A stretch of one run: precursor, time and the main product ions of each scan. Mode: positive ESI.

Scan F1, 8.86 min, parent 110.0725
# Peak m/z	Intensity
88.006	0.17
97.010	0.09
106.017	0.22
108.135	0.08
110.071	1.00

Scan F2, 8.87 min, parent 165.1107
# Peak m/z	Intensity
81.042	0.10
83.062	0.10
84.045	0.08
107.021	0.04
107.059	0.04
124.088	1.00
125.066	0.05
125.088	0.14
148.089	0.29
149.064	0.04
149.084	0.07
165.114	0.56

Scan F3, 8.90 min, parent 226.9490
# Peak m/z	Intensity
90.976	1.00
119.977	0.09
158.965	0.39
161.973	0.07
170.092	0.06
181.059	0.06
185.106	0.06
187.090	0.07
202.978	0.08

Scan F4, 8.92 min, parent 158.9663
# Peak m/z	Intensity
90.976	1.00
116.122	0.07
131.072	0.06
143.077	0.13

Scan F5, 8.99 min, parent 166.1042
# Peak m/z	Intensity
123.090	0.06
124.087	1.00
125.085	0.18
148.091	0.05
149.088	0.05
150.064	0.04

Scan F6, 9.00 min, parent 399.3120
# Peak m/z	Intensity
77.004	0.04
80.946	0.05
123.036	0.04
140.067	0.04
147.010	0.04
155.078	0.03
156.062	0.05
158.942	0.04
164.080	0.04
177.113	0.05
184.886	0.08
193.199	0.04
208.915	0.03
216.929	0.04
230.894	0.04
231.000	0.06
232.065	0.03
236.214	0.04
267.112	0.06
284.815	0.07
285.823	0.05
299.163	0.03
338.108	0.05
343.215	0.03
345.222	0.05
362.304	0.03
397.261	0.07
399.308	1.00

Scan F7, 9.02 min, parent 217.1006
# Peak m/z	Intensity
80.947	1.00
82.945	0.23
90.973	0.46
148.937	0.16
177.090	0.12
187.115	0.24

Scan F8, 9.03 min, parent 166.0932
# Peak m/z	Intensity
80.950	0.04
81.043	0.04
84.042	0.06
107.057	0.06
124.065	0.06
124.087	1.00
125.086	0.14
137.095	0.03
147.096	0.04
148.085	0.13
150.069	0.05

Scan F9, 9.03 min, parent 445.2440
# Peak m/z	Intensity
81.030	0.06
87.979	0.05
101.073	0.07
107.967	0.05
126.028	0.05
148.010	0.06
148.085	0.07
158.967	0.13
182.093	0.05
183.063	0.05
184.893	0.10
190.979	0.09
195.973	0.09
206.873	0.07
206.893	0.05
226.946	0.07
259.033	0.05
303.951	0.09
331.942	0.14
341.150	0.05
357.871	0.06
391.180	0.06
399.224	0.14
400.264	0.07
418.401	0.06
443.239	0.09
443.335	1.00
445.242	0.57

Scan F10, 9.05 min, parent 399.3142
# Peak m/z	Intensity
87.965	0.03
90.979	0.04
98.918	0.05
104.011	0.05
183.071	0.03
190.901	0.03
191.905	0.03
199.076	0.03
210.126	0.03
216.923	0.03
226.951	0.04
227.073	0.03
230.905	0.04
234.925	0.05
237.114	0.03
247.095	0.04
263.136	0.03
277.099	0.04
340.195	0.04
341.269	0.04
352.911	0.03
361.229	0.03
381.314	0.03
397.185	0.07
397.258	0.04
397.313	0.05
397.437	0.03
399.309	1.00

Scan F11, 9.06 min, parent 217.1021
# Peak m/z	Intensity
80.947	0.18
82.947	0.06
90.978	0.10
145.086	0.09
151.083	0.05
157.105	0.04
160.111	0.05
162.085	0.04
174.106	0.03
199.084	0.05
217.104	1.00

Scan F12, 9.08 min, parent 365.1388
# Peak m/z	Intensity
80.953	0.08
83.064	0.09
90.961	0.14
90.976	0.32
97.029	0.07
128.955	0.07
147.054	0.07
158.122	0.07
158.964	0.23
184.892	0.13
194.085	0.06
199.086	0.05
226.949	0.27
231.065	0.09
237.116	0.07
244.855	0.11
252.888	0.07
289.208	0.10
297.005	0.12
324.159	0.06
363.156	0.09
363.188	0.15
363.237	0.05
363.285	0.07
365.135	1.00

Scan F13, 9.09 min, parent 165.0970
# Peak m/z	Intensity
84.044	0.03
107.057	0.05
108.062	0.07
123.091	0.03
124.050	0.04
124.087	1.00
125.070	0.08
148.085	0.08

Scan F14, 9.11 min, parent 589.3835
# Peak m/z	Intensity
90.976	0.04
99.079	0.07
200.127	0.03
216.930	0.04
226.950	0.03
284.816	0.05
303.959	0.03
310.318	0.03
320.863	0.03
322.936	0.03
345.776	0.03
352.797	0.03
450.779	0.03
587.403	0.03
587.461	0.06
587.549	1.00
589.386	0.12

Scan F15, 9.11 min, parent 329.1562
# Peak m/z	Intensity
90.977	0.66
91.975	0.08
134.991	0.05
135.003	0.08
146.050	0.11
149.064	0.13
158.964	0.13
160.967	0.12
164.069	0.05
174.902	0.06
176.076	0.06
177.111	0.10
187.009	0.05
187.043	0.09
190.972	0.05
197.074	0.12
202.897	0.05
207.128	0.08
255.120	0.05
261.932	0.05
282.025	0.05
285.811	0.06
310.078	0.05
327.190	0.11
329.160	1.00

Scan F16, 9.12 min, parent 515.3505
# Peak m/z	Intensity
134.993	0.06
141.077	0.06
158.961	0.05
191.019	0.07
205.100	0.06
208.923	0.07
215.030	0.08
226.957	0.08
234.023	0.08
239.086	0.06
241.037	0.06
265.111	0.06
266.914	0.06
271.111	0.07
277.108	0.06
298.968	0.06
342.769	0.05
361.083	0.07
380.030	0.06
383.835	0.06
399.930	0.12
433.347	0.10
447.291	0.06
456.129	0.11
467.390	0.07
495.399	0.07
511.829	0.08
515.355	1.00

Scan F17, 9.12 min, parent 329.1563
# Peak m/z	Intensity
90.978	0.27
121.063	0.13
137.068	0.12
148.013	0.14
158.961	0.17
162.898	0.10
190.965	0.08
195.972	0.07
199.771	0.06
201.037	0.07
207.119	0.27
221.128	0.05
230.137	0.11
272.102	0.06
283.035	0.06
283.140	0.07
284.813	0.06
285.181	0.09
286.989	0.07
292.135	0.05
327.250	0.07
329.156	1.00

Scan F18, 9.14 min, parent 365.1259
# Peak m/z	Intensity
80.948	0.06
82.947	0.06
90.976	1.00
91.980	0.04
107.958	0.03
108.988	0.03
111.085	0.04
148.010	0.03
158.963	0.74
170.031	0.06
182.891	0.05
184.886	0.13
191.012	0.05
215.185	0.05
226.952	0.92
227.960	0.08
229.082	0.04
252.880	0.08
253.934	0.04
295.896	0.07
296.899	0.04
320.864	0.04
322.961	0.05
323.153	0.03
363.148	0.08
363.175	0.09
363.222	0.08
363.259	0.07

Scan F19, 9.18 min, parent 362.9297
# Peak m/z	Intensity
80.936	0.10
89.053	0.10
90.977	0.31
104.005	0.11
107.879	0.10
126.081	0.08
149.093	0.06
158.966	1.00
176.971	0.07
181.072	0.07
217.085	0.07
226.951	0.79
228.149	0.05
254.062	0.06
294.932	0.06
295.154	0.09
301.176	0.06
345.291	0.06
347.302	0.08
356.923	0.10
361.146	0.06
361.229	0.06
361.343	0.06

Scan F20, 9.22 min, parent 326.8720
# Peak m/z	Intensity
87.979	0.09
90.937	0.06
90.977	1.00
108.982	0.09
109.005	0.11
148.002	0.06
157.082	0.07
158.964	0.69
160.919	0.14
174.994	0.07
188.891	0.06
190.028	0.14
190.905	0.11
190.959	0.06
191.108	0.07
197.079	0.09
208.909	0.06
211.029	0.08
232.902	0.06
258.937	0.11
267.110	0.06
311.102	0.07
325.170	0.11
325.279	0.08

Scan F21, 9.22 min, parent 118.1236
# Peak m/z	Intensity
75.057	0.06
100.114	0.13
118.123	1.00

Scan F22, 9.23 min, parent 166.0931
# Peak m/z	Intensity
84.042	0.03
124.087	1.00
125.081	0.09
147.094	0.04

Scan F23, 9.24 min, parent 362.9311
# Peak m/z	Intensity
80.947	0.11
82.947	0.12
90.974	0.17
108.991	0.08
126.032	0.15
140.958	0.07
158.965	0.70
196.097	0.08
213.105	0.07
222.979	0.13
226.911	0.06
226.950	1.00
243.091	0.12
255.110	0.09
295.116	0.08
304.121	0.09
305.107	0.07
317.057	0.06
324.894	0.10
361.156	0.29

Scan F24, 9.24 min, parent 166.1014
# Peak m/z	Intensity
81.042	0.04
83.059	0.07
84.045	0.07
106.056	0.03
107.062	0.06
124.087	1.00
125.084	0.16
148.087	0.14
149.057	0.03
149.088	0.04
150.068	0.03

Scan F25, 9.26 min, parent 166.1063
# Peak m/z	Intensity
83.058	0.13
84.042	0.03
124.087	1.00
125.084	0.19
125.112	0.04
126.077	0.04
148.089	0.15
149.096	0.03

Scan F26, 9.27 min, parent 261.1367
# Peak m/z	Intensity
80.945	0.45
90.977	0.45
126.027	0.45
136.091	0.49
158.962	0.35
165.094	0.39
169.086	0.51
170.941	1.00
171.101	0.43
177.050	0.37
195.965	0.41
197.853	0.43
201.115	0.47
204.109	0.37
205.105	0.43
206.118	0.71
217.145	0.67

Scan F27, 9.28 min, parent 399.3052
# Peak m/z	Intensity
80.949	0.03
85.029	0.05
152.967	0.05
184.885	0.04
189.086	0.03
203.102	0.04
205.077	0.04
208.055	0.04
223.173	0.05
228.937	0.04
229.221	0.04
233.027	0.04
233.084	0.04
243.941	0.05
245.078	0.05
255.085	0.03
266.910	0.04
279.126	0.04
329.153	0.03
352.813	0.06
353.227	0.03
359.006	0.04
365.193	0.04
387.015	0.04
397.173	0.08
397.205	0.06
397.400	0.04
399.308	1.00

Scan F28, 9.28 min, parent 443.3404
# Peak m/z	Intensity
87.976	0.46
102.099	0.33
107.969	0.32
152.966	0.38
184.886	0.58
217.073	0.36
222.746	0.40
226.934	0.28
233.025	0.56
272.839	0.35
285.122	0.38
299.015	0.29
307.162	0.36
315.186	0.28
321.270	0.33
326.990	0.29
329.058	0.33
333.070	0.26
372.167	0.26
373.063	0.40
378.110	0.38
395.088	0.29
398.834	0.29
399.387	0.28
435.896	0.32
441.177	0.56
441.202	0.76
441.311	1.00

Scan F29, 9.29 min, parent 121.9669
# Peak m/z	Intensity
82.065	0.10
121.967	1.00

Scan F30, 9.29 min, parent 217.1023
# Peak m/z	Intensity
80.948	0.13
82.934	0.07
90.975	0.11
91.975	0.04
92.858	0.04
136.084	0.04
136.100	0.06
147.057	0.04
148.923	0.05
148.980	0.04
158.071	0.05
160.087	0.03
175.098	0.05
176.103	0.05
181.118	0.04
185.108	0.03
215.232	0.03
217.104	1.00

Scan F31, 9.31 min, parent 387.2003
# Peak m/z	Intensity
89.059	0.10
90.977	0.15
105.003	0.08
151.019	0.09
153.010	0.07
155.965	0.07
161.032	0.06
169.035	0.09
172.982	0.08
182.143	0.06
184.894	0.06
191.019	0.12
195.960	0.09
216.924	0.20
232.117	0.13
256.122	0.05
270.989	0.05
283.154	0.17
313.119	0.10
319.868	0.10
320.865	0.07
324.283	0.07
341.202	0.13
341.902	0.07
342.207	0.11
385.227	0.18
385.260	0.29
387.202	1.00

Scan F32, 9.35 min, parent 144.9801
# Peak m/z	Intensity
121.966	1.00
122.973	0.04
123.963	0.07
131.962	0.13
144.982	0.33

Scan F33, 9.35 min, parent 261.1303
# Peak m/z	Intensity
80.945	0.04
90.975	0.12
126.027	0.06
131.041	0.04
139.115	0.05
155.957	0.04
193.092	0.04
203.158	0.07
261.132	1.00

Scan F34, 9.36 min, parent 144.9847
# Peak m/z	Intensity
121.966	1.00
123.961	0.05
131.961	0.10
144.983	0.39

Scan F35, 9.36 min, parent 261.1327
# Peak m/z	Intensity
90.978	0.46
107.062	0.09
123.043	0.06
126.027	0.18
144.040	0.08
147.092	0.08
159.084	0.08
177.118	0.09
179.126	0.07
189.090	0.08
206.119	0.08
217.092	0.09
220.148	0.05
261.133	1.00

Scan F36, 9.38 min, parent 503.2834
# Peak m/z	Intensity
80.941	0.08
82.946	0.10
132.984	0.08
145.022	0.07
147.008	0.07
184.889	0.06
194.016	0.09
216.931	0.08
223.024	0.08
235.959	0.08
252.880	0.06
253.940	0.06
270.926	0.06
295.893	0.07
296.008	0.09
318.848	0.08
322.813	0.09
337.111	0.07
355.231	0.10
361.129	0.06
392.868	0.07
394.134	0.07
457.268	0.08
500.285	0.14
501.258	0.06
501.324	0.14
501.379	0.26
503.281	1.00

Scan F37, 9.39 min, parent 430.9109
# Peak m/z	Intensity
90.976	0.28
101.071	0.06
109.089	0.06
129.056	0.06
135.007	0.05
137.045	0.06
139.109	0.08
140.965	0.05
145.080	0.07
158.964	0.10
170.027	0.07
177.999	0.06
211.029	0.05
216.929	0.06
220.100	0.05
226.950	1.00
257.105	0.05
288.860	0.05
294.933	0.08
295.899	0.18
296.145	0.06
363.992	0.07
366.980	0.06
428.233	0.09
428.305	0.35
428.344	0.10
429.233	0.09
429.287	0.84

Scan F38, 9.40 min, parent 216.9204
# Peak m/z	Intensity
80.947	1.00
82.945	0.40
90.973	0.40
106.066	0.20
108.984	0.19
137.096	0.19
148.937	0.23
150.085	0.19
151.939	0.22
171.054	0.19
177.083	0.42
198.181	0.25
215.189	0.20

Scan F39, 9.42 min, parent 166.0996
# Peak m/z	Intensity
83.058	0.05
84.045	0.06
107.060	0.03
124.087	0.92
125.088	0.05
148.087	0.11
166.097	1.00

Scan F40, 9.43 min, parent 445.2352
# Peak m/z	Intensity
80.949	0.07
87.976	0.06
147.013	0.08
159.067	0.09
159.120	0.07
172.996	0.07
184.993	0.07
209.151	0.06
212.022	0.05
213.977	0.09
232.986	0.06
235.131	0.06
245.119	0.05
263.951	0.17
295.151	0.06
304.035	0.06
317.212	0.13
321.871	0.06
329.168	0.06
331.946	0.11
357.204	0.09
376.138	0.06
389.237	0.05
399.233	0.18
399.936	0.06
442.239	0.06
443.234	0.10
443.334	1.00

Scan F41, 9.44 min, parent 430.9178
# Peak m/z	Intensity
80.947	0.08
82.945	0.06
90.977	0.23
158.933	0.06
158.960	0.26
170.017	0.07
184.888	0.08
192.974	0.06
226.913	0.05
226.951	1.00
233.031	0.10
247.958	0.06
259.005	0.07
260.968	0.05
265.975	0.09
267.092	0.05
284.986	0.07
298.944	0.06
309.111	0.06
336.316	0.06
371.169	0.06
392.181	0.07
428.190	0.07
428.296	0.15
428.334	0.08
428.381	0.08
429.131	0.07
429.283	0.34

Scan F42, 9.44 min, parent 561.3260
# Peak m/z	Intensity
90.978	0.05
137.053	0.07
158.965	0.15
159.965	0.05
177.108	0.06
195.966	0.10
224.978	0.07
226.952	0.34
245.110	0.07
256.045	0.05
263.965	0.08
282.282	0.10
295.902	0.06
310.303	0.08
326.880	0.05
329.143	0.06
337.245	0.06
387.871	0.10
397.875	0.06
427.954	0.09
515.329	0.05
516.330	0.09
558.380	0.07
558.561	0.06
559.379	0.75
559.456	0.11
559.518	0.75
561.327	1.00

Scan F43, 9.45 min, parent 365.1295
# Peak m/z	Intensity
80.948	0.20
90.977	1.00
91.981	0.09
123.044	0.11
136.822	0.09
137.056	0.09
147.010	0.09
158.965	0.69
160.970	0.19
170.029	0.12
178.062	0.11
184.889	0.23
209.077	0.10
216.917	0.09
219.109	0.11
226.952	0.90
227.957	0.14
231.101	0.25
233.038	0.09
235.130	0.11
237.108	0.09
252.867	0.15
275.208	0.13
279.128	0.10
309.171	0.09
363.093	0.09
363.152	0.11
363.220	0.38

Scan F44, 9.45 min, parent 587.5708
# Peak m/z	Intensity
81.032	0.44
82.945	0.49
90.976	0.41
111.953	0.51
138.052	0.49
156.015	0.38
164.076	0.45
195.972	1.00
216.929	0.51
218.916	0.45
222.158	0.40
226.945	0.63
235.951	0.48
253.930	0.42
263.122	0.40
264.273	0.52
325.961	0.59
347.930	0.42
368.954	0.99
386.972	0.42
444.165	0.40
493.289	0.73
494.891	0.99
499.955	0.45
545.244	0.38
584.070	0.70
584.728	0.45
585.911	0.59

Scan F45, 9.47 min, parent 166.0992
# Peak m/z	Intensity
81.043	0.03
83.062	0.02
84.051	0.03
107.059	0.03
124.086	0.71
125.077	0.09
131.079	0.03
148.087	0.05
148.116	0.03
151.012	0.03
166.097	1.00

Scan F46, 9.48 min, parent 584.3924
# Peak m/z	Intensity
81.069	0.18
99.079	0.13
109.103	0.14
115.078	0.17
147.012	0.24
157.124	0.14
177.119	0.30
178.117	0.20
194.022	0.15
195.971	0.30
226.129	0.14
235.971	0.18
263.960	0.51
283.177	0.14
331.947	0.20
351.217	0.16
380.995	0.15
399.941	0.22
401.274	0.14
426.911	0.16
467.920	0.14
581.368	0.14
582.282	0.14
582.364	1.00
582.468	0.14
582.823	0.15
582.870	0.77
584.393	0.82

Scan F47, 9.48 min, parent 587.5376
# Peak m/z	Intensity
123.038	0.08
128.953	0.08
152.967	0.12
195.972	0.09
211.091	0.09
226.950	0.10
249.037	0.08
271.120	0.09
310.206	0.09
368.951	0.09
420.888	0.09
448.993	0.08
454.086	0.09
454.184	0.09
477.375	0.10
499.970	0.09
572.197	0.08
573.297	0.09
584.049	0.08
584.079	0.08
584.389	0.21
584.727	0.15
585.066	0.22
585.209	0.08
585.348	0.13
585.498	0.10
585.962	0.09
587.546	1.00

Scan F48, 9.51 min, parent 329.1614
# Peak m/z	Intensity
80.936	0.07
81.069	0.05
83.010	0.08
87.979	0.12
90.975	0.20
95.044	0.06
97.099	0.05
105.005	0.06
111.081	0.06
124.093	0.08
148.012	0.07
149.058	0.07
153.130	0.06
157.088	0.05
158.970	0.16
194.088	0.05
197.063	0.06
199.086	0.07
207.129	0.16
240.980	0.06
263.093	0.07
269.134	0.09
269.166	0.06
270.108	0.07
282.290	0.13
283.096	0.07
284.811	0.06
329.161	1.00

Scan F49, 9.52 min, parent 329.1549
# Peak m/z	Intensity
83.009	0.07
83.060	0.07
90.978	0.13
101.072	0.05
109.097	0.05
109.951	0.07
122.034	0.05
147.988	0.06
149.061	0.13
158.963	0.13
165.052	0.08
165.112	0.05
173.118	0.05
175.097	0.07
183.063	0.12
184.891	0.06
191.907	0.07
197.085	0.05
205.105	0.05
224.107	0.05
229.080	0.07
243.073	0.05
254.157	0.07
255.112	0.13
259.006	0.05
292.021	0.05
327.080	0.05
329.157	1.00

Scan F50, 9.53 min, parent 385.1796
# Peak m/z	Intensity
80.947	0.42
83.049	0.20
87.981	0.18
111.077	0.17
123.040	0.17
139.072	0.19
179.069	0.17
184.890	0.15
195.197	0.15
197.080	0.16
211.098	0.18
215.985	0.13
216.924	0.20
217.038	0.17
233.023	0.23
235.128	0.23
245.158	0.20
255.119	0.18
259.060	0.17
293.147	0.23
319.016	0.30
338.855	0.14
341.190	0.36
353.166	0.20
383.166	0.26
383.217	0.20
383.277	1.00
385.177	0.44

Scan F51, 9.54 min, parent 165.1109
# Peak m/z	Intensity
84.056	0.04
96.061	0.03
106.068	0.03
107.063	0.06
108.066	0.04
114.092	0.05
122.093	0.04
124.088	1.00
125.084	0.08
136.089	0.05
147.095	0.06
148.085	0.12
149.076	0.06
165.113	0.77

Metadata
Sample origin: Homo sapiens
MS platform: impact
Study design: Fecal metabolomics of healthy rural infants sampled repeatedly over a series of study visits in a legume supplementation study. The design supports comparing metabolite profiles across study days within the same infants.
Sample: clinical group: healthy; material: feces; extract: ethanol-water (9:1); time: day 2; method: C18 reverse phase, ESI positive, Maxis Impact HD
Dataset: Malawi Legume Study
